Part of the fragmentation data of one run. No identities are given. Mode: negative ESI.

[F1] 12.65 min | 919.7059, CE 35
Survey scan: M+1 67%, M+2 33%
742.607:999 874.703:418 741.605:231 610.508:25

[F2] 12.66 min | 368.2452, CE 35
324.091:999 224.076:909 296.096:791 151.008:440 275.710:436 148.144:394 75.942:375 106.125:362

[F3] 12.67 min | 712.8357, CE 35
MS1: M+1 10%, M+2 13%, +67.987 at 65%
304.915:999 174.956:656 372.900:166 440.889:130 599.950:115 474.478:111 217.782:110 406.870:108 407.236:103 407.997:103 298.760:98 158.892:97 261.129:96

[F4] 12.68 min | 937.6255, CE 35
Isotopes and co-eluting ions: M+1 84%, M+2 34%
892.623:999 760.525:108 744.495:105 298.249:104 311.849:92 359.371:90 108.855:76 98.913:58

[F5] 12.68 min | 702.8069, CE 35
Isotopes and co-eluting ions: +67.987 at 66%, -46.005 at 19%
304.914:999 174.956:993 294.886:808 164.927:412 663.259:362 541.793:338 649.312:323 245.127:311 424.160:309 125.013:293 287.132:286 347.353:284 206.064:279 423.196:277

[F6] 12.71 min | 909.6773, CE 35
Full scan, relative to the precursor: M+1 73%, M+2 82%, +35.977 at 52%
425.742:999 606.017:953 449.310:898 161.016:769 268.029:738 196.826:713 119.034:584 120.924:520 108.032:458

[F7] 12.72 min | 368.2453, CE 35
324.092:999 296.097:648 224.076:519 147.980:309

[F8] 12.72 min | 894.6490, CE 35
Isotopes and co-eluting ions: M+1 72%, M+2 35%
838.482:999 155.898:967 781.165:965 365.865:950 271.034:856 179.968:844 208.150:814 417.235:811 153.926:749 160.117:719 157.066:713 120.012:707 118.067:549 102.899:450

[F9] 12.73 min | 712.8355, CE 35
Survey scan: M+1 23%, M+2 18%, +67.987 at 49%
304.914:999 174.956:652 440.890:331 372.901:171 216.869:129 214.772:119 213.959:116 226.232:112 177.816:99 119.093:99 125.005:96 121.047:95

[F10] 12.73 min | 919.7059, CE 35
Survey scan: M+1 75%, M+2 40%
742.607:999 874.703:332 741.605:216 610.509:53

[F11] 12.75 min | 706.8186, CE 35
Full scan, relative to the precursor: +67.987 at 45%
304.914:999 434.873:840 174.956:618 502.860:362 483.095:232 615.908:231 684.317:226 284.158:225 537.285:208 104.037:207 228.151:199 183.044:194

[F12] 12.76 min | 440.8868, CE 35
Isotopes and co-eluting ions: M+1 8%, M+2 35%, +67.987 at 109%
174.955:999 304.912:864 146.960:348 268.240:34 178.155:32 109.979:32 259.170:30 306.353:30 135.865:29

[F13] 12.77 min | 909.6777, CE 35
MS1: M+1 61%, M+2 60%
632.755:999 652.790:959 736.646:897 330.141:866 160.818:817 132.886:816 109.042:551

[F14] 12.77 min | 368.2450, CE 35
296.095:999 324.091:919 339.284:514 224.076:476 199.044:455 358.440:413 268.064:402 75.005:375 63.935:347

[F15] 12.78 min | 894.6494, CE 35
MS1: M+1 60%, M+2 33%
631.465:999 403.908:946 505.347:868 331.366:826 242.073:816 212.041:778

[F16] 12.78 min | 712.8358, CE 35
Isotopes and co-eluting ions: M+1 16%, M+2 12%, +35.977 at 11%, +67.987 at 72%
304.915:999 174.956:805 440.889:233 240.866:149 372.901:143 243.786:133 253.235:130 563.251:127 497.033:122 148.878:119 138.885:114

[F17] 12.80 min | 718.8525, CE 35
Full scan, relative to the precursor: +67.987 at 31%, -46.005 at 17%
174.957:999 310.931:621 378.918:616 242.944:529 693.825:383 199.854:348 168.136:315 167.207:305

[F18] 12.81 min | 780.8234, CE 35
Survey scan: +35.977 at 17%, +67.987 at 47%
304.912:999 174.955:425 440.885:405 494.472:343 534.086:331 351.286:324 372.898:324 392.682:308 239.779:279 183.775:278 304.891:277 225.252:277 292.018:257 341.361:252

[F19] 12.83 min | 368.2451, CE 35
224.076:999 296.097:979 324.092:885 318.268:654 152.936:605 148.176:600 186.826:596 96.084:589 150.132:568 256.801:558 233.888:542 135.127:541 276.996:515

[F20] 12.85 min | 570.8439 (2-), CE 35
173.410:999 147.308:723 147.317:670 173.400:517 392.233:445 304.913:435 147.325:370 147.300:364 147.333:311 1035.397:270 631.460:248 147.291:245 538.193:244 541.450:240

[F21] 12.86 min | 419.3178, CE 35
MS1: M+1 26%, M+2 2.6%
357.281:999 284.929:450 151.853:398 159.165:321 197.255:304 178.122:304 116.019:301 140.981:300 89.939:292 64.082:287 247.071:287 234.732:279

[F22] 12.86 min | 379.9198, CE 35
175.958:999 174.955:959 146.960:382 97.940:303 78.938:291 99.115:287 291.775:284

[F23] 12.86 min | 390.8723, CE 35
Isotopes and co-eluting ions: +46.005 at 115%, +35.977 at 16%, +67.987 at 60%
174.955:999 104.060:455 360.146:450 103.087:444 230.032:426 222.214:410 247.288:388 110.049:365 171.912:359

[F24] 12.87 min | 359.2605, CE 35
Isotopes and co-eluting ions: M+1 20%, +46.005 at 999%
331.264:999 81.954:475 225.839:474 278.986:471 260.083:458 89.097:407 171.883:403 69.001:401

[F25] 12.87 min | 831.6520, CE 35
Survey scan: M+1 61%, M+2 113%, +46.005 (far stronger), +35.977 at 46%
191.070:999 189.884:912 439.266:908 127.943:746 109.989:596

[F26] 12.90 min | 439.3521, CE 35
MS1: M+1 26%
166.923:999 278.250:872 303.818:822 107.044:738 151.881:693 108.064:688

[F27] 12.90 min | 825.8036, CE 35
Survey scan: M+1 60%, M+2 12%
825.801:999 575.583:405 284.118:340 302.288:323 194.071:318 322.098:315 195.872:289 142.881:245 104.861:200

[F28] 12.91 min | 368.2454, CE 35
224.076:999 292.808:586 267.180:568 169.137:548 276.756:548 155.928:546 309.668:544 83.037:536 308.309:527 261.033:515 134.963:510 189.166:490 290.215:488

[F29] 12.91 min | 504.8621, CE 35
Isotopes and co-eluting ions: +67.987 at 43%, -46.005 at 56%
164.926:999 174.955:887 232.913:557 233.150:526 241.994:405 130.146:382

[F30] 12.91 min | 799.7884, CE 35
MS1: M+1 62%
799.787:999 749.271:303 405.912:245 244.949:221 127.010:196 143.020:192

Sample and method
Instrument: Obitrap ID-X Tribrid
Method: HILIC, negative ESI, metabolomics
Run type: pooled QC
This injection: material: Bone
Dataset: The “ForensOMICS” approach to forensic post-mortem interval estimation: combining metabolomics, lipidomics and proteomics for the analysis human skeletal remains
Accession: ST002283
